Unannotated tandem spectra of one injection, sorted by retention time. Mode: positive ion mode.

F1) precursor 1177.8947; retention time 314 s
195.1193:4
215.1624:6
221.1369:4
247.1543:4
321.2474:4
339.2586:14
357.2704:100
358.2734:50
359.2763:6
375.2821:21
376.2858:6
785.5971:47
786.6009:32
787.6042:10

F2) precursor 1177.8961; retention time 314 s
195.1192:5
215.1622:7
247.1541:5
321.2466:6
339.2583:19
340.2618:5
357.2704:100
358.2734:64
359.2764:8
375.2820:29
376.2855:8
785.5972:52
786.6011:35
787.6046:12

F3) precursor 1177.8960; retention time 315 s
195.1195:4
215.1623:5
221.1368:4
321.2473:4
339.2587:15
340.2620:4
357.2706:100
358.2736:53
359.2763:7
375.2821:24
376.2856:6
785.5977:54
786.6013:36
787.6049:11

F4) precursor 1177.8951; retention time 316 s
215.1623:3
339.2587:9
357.2705:100
358.2737:32
359.2761:4
375.2822:16
376.2850:4
785.5974:54
786.6009:31
787.6050:8

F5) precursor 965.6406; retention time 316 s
202.0656:16
315.1570:20
316.1595:4
327.1573:15
573.3401:100
574.3434:39
575.3529:14
576.3561:3

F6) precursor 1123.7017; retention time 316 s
202.0660:21
315.1565:23
316.1606:4
327.1574:16
573.3400:100
574.3438:31
575.3516:11

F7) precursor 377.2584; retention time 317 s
119.0599:4
135.0927:4
147.0947:4
149.1107:5
175.1269:5
181.1033:4
195.1214:5
215.1628:5
243.1961:5
321.2478:5
339.2587:11
357.2713:90
358.2742:32
377.2586:100

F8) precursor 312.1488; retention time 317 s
86.0662:8
112.0498:25
131.0236:8
141.0467:49
142.0509:8
159.0230:7
164.0826:7
169.0444:81
170.0472:11
197.0416:17
199.0567:15
227.0553:100
228.0597:22
312.1475:82

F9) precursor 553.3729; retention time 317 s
136.0881:24
137.0918:4
180.0827:100
181.0857:13
259.1669:48
260.1702:6
261.1834:13
305.1749:30
306.1803:6
426.2690:6
551.3558:6

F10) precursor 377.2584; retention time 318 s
119.0588:3
121.0764:2
135.0917:3
161.1113:5
195.1223:3
201.1469:2
215.1626:3
275.1932:3
339.2578:8
357.2717:49
358.2745:13
375.2451:2
375.2810:2
377.2594:100

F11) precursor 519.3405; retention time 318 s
119.0601:1
123.0295:3
141.0429:47
142.0441:4
395.2249:2
417.3049:10
431.2402:1
459.3148:7
501.3319:2
517.2922:1
517.3448:2
519.3405:100

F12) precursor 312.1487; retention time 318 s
84.0538:5
112.0495:27
125.0710:4
131.0241:11
141.0459:31
142.0506:5
169.0439:58
170.0481:10
197.0424:19
199.0583:22
200.0582:4
227.0552:100
228.0576:15
312.1494:80

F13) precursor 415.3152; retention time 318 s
145.0793:5
147.0927:4
159.0959:7
173.1114:4
199.1283:5
213.1457:6
227.1631:6
241.1815:4
254.1863:5
255.1989:4
289.2036:4
397.3033:100
398.3066:34
415.3149:57

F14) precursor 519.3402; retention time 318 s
123.0297:5
141.0424:52
142.0452:3
417.3081:7
418.3104:2
459.3136:5
517.3080:2
517.3512:2
517.3876:3
519.3395:100

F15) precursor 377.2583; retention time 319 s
147.0961:1
149.1121:1
163.1264:1
284.2816:1
317.2372:1
334.1320:1
335.1353:1
339.2600:2
340.2598:1
357.2708:13
358.2719:6
359.2740:1
375.2462:1
377.2586:100

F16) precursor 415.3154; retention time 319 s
105.0416:4
119.0596:4
133.0771:6
145.0782:9
147.0954:5
159.0959:6
199.1306:7
213.1470:9
227.1614:6
241.1777:6
289.2063:8
397.3043:100
398.3078:26
415.3143:46

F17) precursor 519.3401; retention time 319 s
103.0091:1
123.0295:2
141.0426:40
142.0454:3
417.3044:8
459.3191:2
460.3204:2
501.3201:1
517.3105:1
517.3826:3
519.3403:100

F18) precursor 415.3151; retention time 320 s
119.0594:4
145.0774:5
147.0946:4
159.0949:6
173.1113:4
185.1140:4
213.1466:4
227.1626:5
241.1804:4
379.2923:4
397.3031:100
398.3083:26
399.3112:5
415.3138:51

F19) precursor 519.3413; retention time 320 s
141.0422:44
142.0464:3
417.3054:7
459.3188:5
517.2947:2
517.3541:3
517.3755:3
519.3397:100

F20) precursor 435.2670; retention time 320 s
145.0748:2
159.0956:2
199.1310:2
213.1473:2
235.1526:2
333.2314:3
383.3188:7
384.3224:2
397.3045:24
398.3071:7
401.3359:3
415.3127:8
416.3170:3
435.2672:100

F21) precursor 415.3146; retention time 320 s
119.0603:3
145.0781:5
159.0938:5
161.1121:4
199.1292:3
213.1484:5
215.1613:3
241.1798:3
289.2054:3
379.2910:4
397.3033:100
398.3073:30
399.3130:5
415.3147:51

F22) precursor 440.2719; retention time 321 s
268.2512:5
299.2461:100
300.2499:23
379.2181:4
422.2620:12
423.2655:4
440.2729:32

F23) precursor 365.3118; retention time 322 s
81.0388:26
93.0422:20
97.0723:21
131.0614:24
132.0695:16
133.0731:22
138.9884:24
149.1123:16
159.1038:16
176.0400:22
213.1476:22
253.1252:16
271.2263:17
365.3106:100

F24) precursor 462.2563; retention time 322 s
95.0183:11
95.0557:10
121.0778:9
149.0748:19
228.0290:9
299.2424:17
401.2048:25
419.2145:64
420.2236:15
443.3195:9
446.3361:15
459.3376:71
460.3417:42
462.2553:100

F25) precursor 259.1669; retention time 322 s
122.0717:14
134.0738:9
135.0785:4
136.9061:6
174.0695:5
185.0997:3
186.0588:4
188.0862:11
201.0848:3
213.0840:4
215.1013:10
216.1036:3
230.1252:23
259.1662:100

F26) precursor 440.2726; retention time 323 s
154.9895:5
268.2500:9
299.2465:100
300.2509:17
379.2148:9
422.2621:23
423.2690:4
440.2747:39

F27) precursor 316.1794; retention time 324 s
81.0021:6
86.0672:15
97.0734:4
107.0221:4
112.0473:7
131.0601:4
135.0207:40
136.0289:6
169.1183:5
187.0584:4
194.1337:4
213.0793:5
231.0871:7
316.1798:100

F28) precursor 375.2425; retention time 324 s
91.0257:1
135.0941:2
147.0594:1
215.1673:1
221.1398:1
268.2521:1
315.2200:3
318.1810:1
339.2530:1
357.2710:10
358.2700:2
373.1689:1
373.2298:4
375.2430:100

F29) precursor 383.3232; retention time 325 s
93.0385:7
95.0565:8
133.0771:9
135.0941:8
143.0678:8
147.0965:11
149.1107:11
161.1109:10
213.1414:7
257.2117:8
273.2019:8
365.3098:20
381.2438:21
383.3243:100

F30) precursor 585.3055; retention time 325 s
253.1191:12
267.1347:26
286.0656:10
297.1119:12
299.1258:10
357.1336:18
406.2009:13
407.1981:10
417.1995:8
420.2229:17
432.2197:19
494.2858:9
582.4246:8
585.3083:100

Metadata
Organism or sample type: Homo sapiens
Acquired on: maXis
Study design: Evaluation of a fecal sampling kit by LC-MS, comparing swab storage solutions of 95% versus 100% ethanol. Kit components (swabs, solutions) and solvents were run as blanks alongside human fecal swab samples.
Treatment: storage in 95% ethanol
Material: feces on swab
Project: 20200205 FecalKit LCMS Evaluation
